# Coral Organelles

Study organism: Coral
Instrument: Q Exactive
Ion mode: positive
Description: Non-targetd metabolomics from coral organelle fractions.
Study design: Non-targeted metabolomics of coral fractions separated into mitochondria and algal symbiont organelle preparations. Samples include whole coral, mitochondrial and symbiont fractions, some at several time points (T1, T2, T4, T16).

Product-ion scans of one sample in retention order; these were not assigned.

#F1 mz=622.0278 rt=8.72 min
331.9570 28
393.9740 39
413.9811 28
415.9756 28
455.9890 47
475.9986 42
477.9930 68
540.0128 165
558.0178 57
622.0329 999

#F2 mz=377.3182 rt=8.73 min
109.1052 125
183.1137 107
185.1331 134
197.1326 92
226.1699 90
251.1803 80
253.1584 388
267.1733 186
268.1820 999
269.1823 174

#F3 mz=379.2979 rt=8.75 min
155.0860 93
197.1346 139
199.1093 100
213.1648 85
226.1726 157
253.1599 251
254.1598 102
268.1817 999
269.1837 139
379.2956 299

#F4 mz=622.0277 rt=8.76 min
351.9594 20
393.9711 31
413.9765 20
415.9716 24
455.9861 23
475.9920 38
477.9893 55
540.0054 166
558.0153 57
622.0301 999

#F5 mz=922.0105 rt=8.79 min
177.1617 65
201.1492 66
284.8105 127
285.8116 72
311.1110 68
421.0090 70
522.1107 68
583.1944 72
750.5919 83
922.0092 999

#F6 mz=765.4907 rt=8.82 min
146.9071 57
149.0982 57
184.0746 126
284.8137 107
304.2992 64
389.3114 72
393.0344 66
600.4547 57
763.5839 55
765.4990 999

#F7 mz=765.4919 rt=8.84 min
227.2002 49
240.8866 50
257.0883 48
283.0201 60
290.1394 53
297.1269 78
333.1788 49
422.3559 49
545.2643 55
765.4974 999

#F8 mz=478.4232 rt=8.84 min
105.0682 70
147.1173 267
207.0947 70
252.9363 74
253.0419 999
254.0474 99
309.1035 493
310.1060 133
365.1643 314
366.1758 82

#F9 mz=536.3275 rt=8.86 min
253.0419 957
254.0466 105
282.2778 93
309.1032 999
310.1070 138
327.1179 51
365.1651 826
366.1674 285
421.2273 87
499.2764 63

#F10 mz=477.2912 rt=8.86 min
147.1143 80
148.1218 39
177.0120 64
253.0413 999
254.0486 84
271.0493 49
309.1047 465
310.1065 61
365.1668 137
366.1669 47

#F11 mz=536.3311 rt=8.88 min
223.0622 114
253.0428 947
254.0421 212
282.2810 358
283.2880 151
309.1063 999
310.1029 150
365.1728 848
366.1763 269
499.2888 107

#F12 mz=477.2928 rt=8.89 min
109.1003 99
121.1032 65
147.1180 86
223.1369 62
253.0430 999
254.0509 153
309.1023 507
310.1102 114
365.1229 71
365.1571 166

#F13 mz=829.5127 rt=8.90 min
181.1234 21
182.1275 13
199.1367 26
200.1371 20
284.7983 12
419.2278 12
433.2588 16
499.2742 19
631.3760 11
829.5121 999

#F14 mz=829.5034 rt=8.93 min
191.1523 36
199.1299 53
200.1439 46
202.0418 35
284.8224 35
487.4379 37
495.1602 37
589.4139 36
599.4841 35
829.5096 999

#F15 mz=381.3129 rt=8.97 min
173.0961 133
183.1160 230
197.1321 154
199.1101 118
211.1442 122
214.1332 242
227.1416 114
241.1565 214
268.1815 176
381.3134 999

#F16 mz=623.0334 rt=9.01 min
331.9541 156
393.9709 250
413.9769 162
415.9743 159
455.9893 246
475.9963 207
477.9901 441
540.0062 999
558.0193 321
623.0344 861

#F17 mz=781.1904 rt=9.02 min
223.0609 131
299.0507 162
300.0600 91
355.0666 198
356.0653 140
357.0636 219
359.0294 123
360.0283 115
373.0900 97
781.1860 999

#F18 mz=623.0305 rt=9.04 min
393.9667 317
413.9706 140
415.9691 150
455.9825 161
475.9895 237
477.9842 372
539.9995 999
541.0020 123
558.0088 331
623.0261 768

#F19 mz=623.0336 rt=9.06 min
331.9506 142
393.9701 231
413.9733 156
415.9716 177
455.9835 200
475.9944 233
477.9881 427
540.0040 999
558.0162 341
623.0307 902

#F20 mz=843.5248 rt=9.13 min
106.0741 85
142.9353 72
175.0286 67
182.1285 68
285.1298 98
313.2073 72
433.2642 86
443.3488 69
703.6702 84
843.5247 999

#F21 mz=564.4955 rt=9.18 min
95.0888 78
250.2538 91
262.2505 999
263.2567 146
266.2481 164
280.2595 202
282.2790 275
283.2827 103
310.3100 195
482.4588 74

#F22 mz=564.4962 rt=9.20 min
119.0830 65
121.1008 103
245.2218 56
250.2522 91
262.2513 999
263.2554 386
266.2455 179
280.2631 294
282.2750 132
310.3094 228

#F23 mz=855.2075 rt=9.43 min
223.0613 209
299.0569 232
300.0627 109
355.0661 257
356.0660 153
357.0657 265
358.0646 107
359.0298 161
361.0261 114
855.2026 999

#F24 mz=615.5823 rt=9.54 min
125.0935 69
144.0750 68
183.1040 74
198.1002 72
203.1455 65
209.0753 87
219.0672 64
487.2852 68
584.4234 71
615.5759 999

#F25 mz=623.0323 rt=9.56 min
351.9577 106
393.9680 188
413.9763 119
455.9877 197
475.9935 266
477.9844 334
540.0051 999
541.0065 157
558.0156 351
623.0302 798

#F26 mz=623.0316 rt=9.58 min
351.9626 131
393.9675 239
413.9718 134
415.9701 189
455.9860 209
475.9917 198
477.9899 334
540.0042 999
558.0170 390
623.0320 757

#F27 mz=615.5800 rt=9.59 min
158.9736 31
185.1367 30
191.1784 34
206.9832 33
225.0139 33
367.1721 39
411.2752 31
540.1241 32
571.4186 33
615.5767 999

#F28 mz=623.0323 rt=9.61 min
331.9537 150
393.9682 169
413.9726 138
415.9715 187
455.9858 209
475.9921 213
477.9871 355
540.0046 999
558.0187 172
623.0318 910

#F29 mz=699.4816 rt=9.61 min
170.0366 50
197.0770 65
223.2141 51
389.1956 62
581.3954 49
613.4448 332
614.4424 75
615.4479 67
697.4602 50
699.4800 999

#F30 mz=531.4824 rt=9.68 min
105.0689 64
184.8896 67
197.0750 65
267.1114 64
305.0690 74
334.8003 70
363.7912 71
417.1751 65
529.3719 130
531.4868 999

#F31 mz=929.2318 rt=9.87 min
223.0652 196
239.0965 178
299.0632 244
355.0705 484
356.0667 407
357.0637 215
359.0233 197
360.0285 151
371.0966 200
929.2299 999

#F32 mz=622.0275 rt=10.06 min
331.9529 27
351.9593 29
413.9770 28
415.9657 23
455.9862 27
475.9941 55
477.9889 88
540.0074 206
558.0215 50
622.0283 999

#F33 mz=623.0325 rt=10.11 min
352.9429 174
393.9765 240
413.9798 238
415.9706 199
455.9838 187
476.0017 311
477.9872 549
540.0084 999
558.0219 340
623.0363 735

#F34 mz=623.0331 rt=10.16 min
353.9490 189
393.9677 376
413.9733 272
455.9825 229
475.9788 298
477.9654 505
477.9975 409
539.9996 999
541.0134 206
558.0207 399

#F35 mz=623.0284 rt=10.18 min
331.9598 242
393.9704 397
415.9692 200
455.9809 465
475.9945 344
477.9877 417
539.9994 823
541.0022 182
558.0131 182
623.0286 999

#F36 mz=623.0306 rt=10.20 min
351.9581 198
393.9683 255
395.9677 199
415.9755 297
475.9822 259
477.9901 388
540.0079 999
541.0143 204
558.0151 330
623.0279 924

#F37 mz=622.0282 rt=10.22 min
352.9465 24
393.9691 52
395.1839 33
413.9779 51
455.9862 55
475.9927 72
477.9866 66
540.0057 184
558.0178 80
622.0331 999

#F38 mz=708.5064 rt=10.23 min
439.2061 243
495.1916 120
495.2618 870
496.2699 166
551.3322 999
552.3400 281
607.3901 608
608.3960 201
663.4551 423
664.4597 102

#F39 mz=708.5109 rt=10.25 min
439.2010 153
495.2605 708
496.2659 268
551.3203 999
552.3290 335
553.3320 81
607.3871 663
608.3920 307
663.4499 453
664.4494 170

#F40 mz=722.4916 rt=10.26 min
439.2042 60
495.2620 227
496.2648 111
551.3265 271
552.3273 124
607.3845 144
608.4029 48
663.4465 85
685.3458 62
685.4308 999

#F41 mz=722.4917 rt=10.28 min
495.2613 301
496.2562 71
551.3251 193
552.3295 61
607.3792 153
608.3952 71
663.4578 91
685.3030 54
685.4308 999
686.4315 74

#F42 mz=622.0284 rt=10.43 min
351.9569 63
393.9710 46
395.1842 56
455.9939 66
475.9936 74
477.9796 72
540.0074 202
559.5139 62
560.5249 51
622.0313 999

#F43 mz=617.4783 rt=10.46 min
138.0597 63
178.0146 51
214.1367 51
367.1740 59
425.0411 49
456.0281 55
559.5158 999
560.5215 395
561.5234 65
615.5821 167

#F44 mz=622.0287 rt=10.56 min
158.9638 62
331.9474 56
393.9691 106
395.1842 69
455.9965 56
475.9898 57
477.9931 180
540.0007 205
558.0191 126
622.0311 999

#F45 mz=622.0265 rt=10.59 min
349.9607 35
393.9727 28
413.9776 35
415.9653 37
475.9961 63
477.9903 55
540.0063 172
541.0060 34
558.0239 39
622.0298 999

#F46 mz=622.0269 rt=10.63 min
289.9443 42
309.9454 34
393.9611 60
413.9790 41
455.9987 89
475.9996 38
477.9922 113
540.0021 228
558.0161 71
622.0269 999

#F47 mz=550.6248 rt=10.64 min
158.9833 104
176.0631 84
184.8953 79
215.1003 61
245.1055 70
248.9101 61
298.3281 100
315.1898 60
408.1876 65
550.6268 999

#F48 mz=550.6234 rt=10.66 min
143.8752 61
249.1103 101
249.1576 61
255.1082 72
263.0848 73
278.0563 66
323.1389 108
354.2633 67
382.1497 69
550.6247 999

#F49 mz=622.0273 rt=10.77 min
302.8290 41
395.1836 41
415.9808 51
455.9873 55
457.9818 53
475.9904 42
477.9877 48
539.9979 135
558.0124 63
622.0300 999

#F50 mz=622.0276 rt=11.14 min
132.9814 40
215.0596 33
258.1360 36
331.9497 53
378.1711 33
413.9795 44
475.9955 69
477.9706 49
539.9993 136
622.0296 999

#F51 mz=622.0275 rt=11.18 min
132.9847 53
226.9502 64
393.9783 41
413.9742 42
415.9853 43
475.9858 77
477.9855 125
540.0056 122
558.0222 92
622.0294 999

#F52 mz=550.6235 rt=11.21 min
128.9849 88
175.0305 100
176.0646 88
184.8903 124
191.1065 73
217.0477 69
217.0893 78
298.3401 147
548.3878 75
550.6262 999

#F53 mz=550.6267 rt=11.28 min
175.0362 61
176.0630 70
191.0406 77
275.1010 54
311.2585 64
319.1960 77
347.0345 60
380.9944 61
505.3463 56
550.6286 999

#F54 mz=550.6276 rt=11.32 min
158.9618 136
162.0482 66
215.0571 64
226.9929 65
268.2577 64
298.3486 78
407.3917 86
439.1849 80
485.3322 98
550.6256 999

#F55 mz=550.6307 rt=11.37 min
117.9596 59
176.0684 65
181.0715 59
205.0491 87
253.0927 58
307.1516 77
383.2248 65
449.2063 64
483.3269 64
550.6270 999

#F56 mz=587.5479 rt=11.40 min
158.9622 110
179.0704 96
183.1021 69
186.8964 67
205.9768 67
216.9240 81
245.1114 67
250.1810 57
328.8778 69
587.5532 999

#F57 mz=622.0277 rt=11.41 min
163.0048 60
175.0367 58
208.9628 54
269.9358 59
351.9579 57
395.9746 54
477.9973 70
539.9731 71
540.0181 128
622.0350 999

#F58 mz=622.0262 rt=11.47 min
175.0375 88
226.9535 110
248.9768 97
332.9446 86
351.9618 112
413.9759 123
455.9797 85
540.0067 208
558.0367 84
622.0284 999

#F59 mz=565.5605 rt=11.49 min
158.9634 79
226.9507 162
281.2946 162
282.2779 999
283.2789 134
299.3037 98
309.3237 175
310.3087 740
311.3144 186
327.3362 184

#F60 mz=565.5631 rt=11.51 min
158.9624 103
226.9493 105
281.2921 78
282.2761 999
283.2831 165
299.3040 152
309.3243 190
310.3086 749
311.3086 181
327.3358 152

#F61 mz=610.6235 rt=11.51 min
281.2926 238
282.2772 999
283.2782 176
299.3086 345
300.3054 162
309.3234 204
310.3101 956
311.3121 293
327.3380 567
566.5663 144

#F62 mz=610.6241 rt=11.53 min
281.2956 258
282.2768 999
283.2850 149
299.2997 393
309.3222 247
310.3087 903
311.3136 105
327.3324 397
328.3374 77
565.5685 137

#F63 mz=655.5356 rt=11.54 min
184.8797 76
191.0309 78
201.0505 71
237.1108 117
293.1346 74
317.2060 68
587.4802 76
587.5452 999
588.5456 620
589.5627 86

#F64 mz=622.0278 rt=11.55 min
268.9912 87
348.0231 62
373.9615 51
393.9797 56
415.9571 73
475.9850 68
477.9845 117
540.0063 95
558.0164 67
622.0290 999

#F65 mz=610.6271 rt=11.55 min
175.0259 70
281.2901 179
282.2775 999
283.2782 208
299.3026 396
300.3119 115
309.3213 126
310.3091 905
311.3123 145
327.3347 143

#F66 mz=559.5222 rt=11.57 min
123.0405 57
176.0675 58
190.9671 55
193.0887 70
204.9928 65
209.0740 53
216.9195 57
423.2087 75
435.2435 64
559.5151 999

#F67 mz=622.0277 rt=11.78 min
123.0314 57
158.9597 111
416.9617 66
456.9906 63
477.9780 95
507.3018 57
539.9274 69
540.0111 166
558.0248 86
622.0269 999

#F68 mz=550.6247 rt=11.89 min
158.9630 94
175.0289 116
176.0433 90
193.0891 65
223.0845 101
246.9846 65
270.2388 80
311.1201 74
320.2174 70
550.6309 999

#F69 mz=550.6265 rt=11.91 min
107.9663 67
135.0074 70
184.8914 94
205.0410 63
280.9546 72
287.0097 61
298.3510 134
300.3512 60
309.1270 60
550.6208 999

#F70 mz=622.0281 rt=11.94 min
184.9818 106
340.3144 68
351.9710 67
352.9366 69
393.9778 97
413.9800 122
475.9941 139
540.0067 323
558.0154 117
622.0333 999

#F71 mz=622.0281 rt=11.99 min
195.0658 82
331.9527 66
393.9726 103
455.9806 75
478.0013 121
540.0116 178
541.0104 75
558.0217 83
619.4396 105
622.0326 999

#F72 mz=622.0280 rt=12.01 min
184.8884 82
205.0451 110
226.9554 69
311.2932 74
369.0271 64
393.9610 167
475.9932 68
477.9905 149
540.0115 181
622.0264 999

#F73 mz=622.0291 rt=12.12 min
331.9513 30
393.9686 39
413.9728 43
415.9755 53
455.9818 40
475.9922 38
477.9922 92
540.0061 146
558.0143 45
622.0297 999

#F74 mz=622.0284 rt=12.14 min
331.9539 25
393.9678 36
413.9734 27
415.9738 27
455.9862 27
475.9906 45
477.9900 65
540.0096 155
558.0200 52
622.0322 999

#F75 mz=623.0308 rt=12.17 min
393.9670 262
413.9767 184
415.9734 160
455.9825 307
475.9902 249
477.9910 447
540.0029 999
541.0045 194
558.0151 410
623.0324 985

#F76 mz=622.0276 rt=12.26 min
331.9537 36
393.9669 26
415.9734 27
455.9847 31
475.9931 54
477.9886 69
540.0067 157
541.0078 23
558.0208 44
622.0297 999

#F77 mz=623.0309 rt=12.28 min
351.9651 128
393.9734 234
413.9814 181
455.9883 250
475.9932 252
477.9932 466
540.0123 999
541.0234 180
558.0237 402
623.0337 885

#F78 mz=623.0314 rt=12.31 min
331.9525 208
393.9672 196
413.9757 154
415.9680 200
455.9857 190
475.9894 243
477.9853 454
540.0032 999
558.0143 323
623.0330 974

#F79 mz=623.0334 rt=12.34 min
331.9488 127
393.9691 310
413.9737 216
415.9718 146
455.9872 235
475.9937 253
477.9882 460
540.0056 999
558.0156 409
623.0319 915

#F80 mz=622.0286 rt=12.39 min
331.9544 23
393.9696 44
413.9736 31
415.9734 30
455.9863 38
475.9940 34
477.9890 75
540.0056 165
558.0141 51
622.0284 999

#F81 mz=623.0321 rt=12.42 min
331.9515 142
393.9693 248
413.9779 174
415.9707 146
455.9872 260
475.9911 231
477.9890 425
540.0054 999
558.0169 343
623.0319 794

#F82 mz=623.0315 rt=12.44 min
393.9700 236
413.9748 174
415.9721 146
455.9882 216
475.9935 212
477.9889 375
540.0054 999
541.0082 140
558.0171 303
623.0322 871

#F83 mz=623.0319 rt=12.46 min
331.9528 130
393.9690 244
413.9742 167
415.9713 174
455.9866 205
475.9933 261
477.9886 379
540.0050 999
558.0171 333
623.0319 847

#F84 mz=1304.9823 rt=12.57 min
683.9480 151
685.9445 69
701.8837 44
701.9626 999
702.9651 99
703.9622 408
704.9546 71
711.9569 93
724.9638 37
1304.9802 90

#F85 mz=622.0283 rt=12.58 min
331.9525 20
393.9710 42
413.9744 26
415.9696 23
455.9875 33
475.9929 35
477.9891 63
540.0055 161
558.0168 55
622.0294 999

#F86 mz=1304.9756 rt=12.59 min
622.0335 37
683.9566 86
685.9555 54
701.9631 999
702.9694 152
703.9666 362
704.9578 61
711.9561 79
713.9536 80
1304.9879 163

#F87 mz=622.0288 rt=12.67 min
331.9534 24
393.9691 33
413.9771 21
415.9709 24
455.9874 36
475.9940 32
477.9885 58
540.0059 152
558.0156 49
622.0290 999

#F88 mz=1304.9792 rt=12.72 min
622.0330 77
683.9500 128
685.9457 50
701.8400 48
701.9615 999
702.9636 191
703.9611 434
704.9589 59
711.9566 68
1304.9735 137

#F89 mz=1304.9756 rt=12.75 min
622.0291 59
683.9590 121
685.9528 117
701.9636 999
702.9683 123
703.9608 440
704.9642 62
711.9508 83
724.9711 56
1304.9846 212

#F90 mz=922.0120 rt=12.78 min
186.9284 28
246.8616 42
266.9102 35
280.8936 73
282.8860 57
301.1444 88
377.2782 27
454.9330 39
622.0268 61
922.0110 999

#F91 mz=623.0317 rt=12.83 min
393.9709 214
413.9763 136
415.9718 153
455.9879 199
475.9931 228
477.9888 390
540.0054 999
541.0104 128
558.0157 354
623.0311 853

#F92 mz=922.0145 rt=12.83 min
282.8842 75
293.9184 32
301.1352 47
622.0201 125
623.0424 33
705.9788 57
706.9823 34
709.7109 37
789.9810 37
922.0182 999

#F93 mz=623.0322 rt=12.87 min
331.9521 137
393.9696 246
413.9748 159
415.9717 155
455.9867 226
475.9921 268
477.9888 416
540.0054 999
558.0165 363
623.0314 965

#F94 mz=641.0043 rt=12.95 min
169.1337 116
313.0652 130
379.7480 130
481.8326 102
511.1654 130
602.0187 999
602.9357 119
603.0320 328
622.0378 263
641.0060 246

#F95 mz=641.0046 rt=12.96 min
169.1003 110
292.9574 122
387.3466 94
501.7317 109
540.0114 171
581.9994 86
602.0220 999
603.0162 138
622.0333 194
624.0314 86

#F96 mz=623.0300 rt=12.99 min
393.9685 215
413.9746 158
415.9721 147
455.9858 196
475.9925 251
477.9882 419
540.0039 999
541.0084 141
558.0159 368
623.0311 932

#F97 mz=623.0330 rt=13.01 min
393.9648 230
413.9703 130
415.9686 152
455.9823 198
475.9906 240
477.9853 401
540.0031 999
541.0060 130
558.0130 379
623.0294 926

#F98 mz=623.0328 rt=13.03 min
331.9555 131
393.9713 231
413.9765 136
415.9736 138
455.9870 192
475.9942 221
477.9903 402
540.0072 999
558.0169 332
623.0316 878

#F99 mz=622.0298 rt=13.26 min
331.9575 21
393.9750 37
413.9794 24
415.9756 21
455.9932 33
475.9979 39
477.9932 63
540.0098 161
558.0226 53
622.0327 999

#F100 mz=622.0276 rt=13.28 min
331.9531 22
393.9699 37
413.9771 28
415.9734 23
455.9867 33
475.9933 40
477.9894 64
540.0067 157
558.0190 53
622.0305 999

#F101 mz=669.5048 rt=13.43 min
268.9267 32
539.9894 40
602.0190 144
602.9845 31
603.0193 51
622.0291 999
623.0416 127
641.0059 51
647.9749 32
657.9769 37

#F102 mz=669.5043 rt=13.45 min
477.9878 42
540.0093 107
602.0212 145
621.9222 31
622.0286 999
623.0363 157
624.0306 46
641.0007 60
641.5126 49

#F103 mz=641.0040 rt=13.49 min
538.0117 87
540.0082 107
573.7303 62
582.0211 199
601.7621 61
601.9559 100
602.0234 999
602.9064 59
637.9575 74
641.0091 66

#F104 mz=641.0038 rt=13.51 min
191.0217 54
220.9089 46
290.0067 49
518.0113 60
601.9515 56
602.0213 999
603.0320 91
623.0092 59
637.9548 60
641.0073 147

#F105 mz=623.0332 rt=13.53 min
331.9516 125
393.9692 232
413.9744 146
415.9720 126
455.9863 202
475.9925 244
477.9889 381
540.0045 999
558.0178 328
623.0315 870

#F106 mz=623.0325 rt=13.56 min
393.9705 232
413.9773 162
415.9721 153
455.9866 211
475.9942 223
477.9888 391
540.0057 999
541.0083 148
558.0161 335
623.0326 930

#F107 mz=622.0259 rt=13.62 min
393.9700 34
413.9749 24
415.9705 21
455.9855 29
475.9917 36
477.9890 60
540.0049 156
541.0054 22
558.0161 51
622.0285 999

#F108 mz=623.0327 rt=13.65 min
393.9677 232
413.9753 178
415.9704 169
455.9862 209
475.9920 266
477.9871 401
540.0047 999
541.0101 128
558.0151 369
623.0308 925

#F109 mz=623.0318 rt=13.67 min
393.9702 245
413.9761 141
415.9714 134
455.9866 194
475.9938 215
477.9892 354
540.0060 994
541.0078 135
558.0163 338
623.0320 999

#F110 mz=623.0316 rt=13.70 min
393.9698 194
413.9753 123
415.9705 133
455.9849 176
475.9934 236
477.9889 406
540.0051 999
541.0078 130
558.0168 347
623.0316 977

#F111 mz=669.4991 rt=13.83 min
351.9342 48
393.9826 59
455.9763 60
540.0145 142
558.0247 53
582.0161 62
602.0200 209
622.0323 999
623.0397 152
624.0529 66

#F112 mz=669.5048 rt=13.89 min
306.9312 37
333.9837 40
456.0067 45
477.9839 70
540.0020 168
558.0204 36
582.0239 43
602.0156 219
622.0317 999
623.0349 97

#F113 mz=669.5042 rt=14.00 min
457.9767 51
519.9955 81
539.9904 59
582.0253 55
602.0175 214
622.0292 999
623.0223 119
623.0552 88
624.0386 83
641.0260 55

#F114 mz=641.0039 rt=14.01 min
219.0228 52
329.0048 59
520.0104 54
582.0098 68
601.6938 55
602.0247 999
603.0435 136
622.0349 59
637.9908 63
641.0093 73
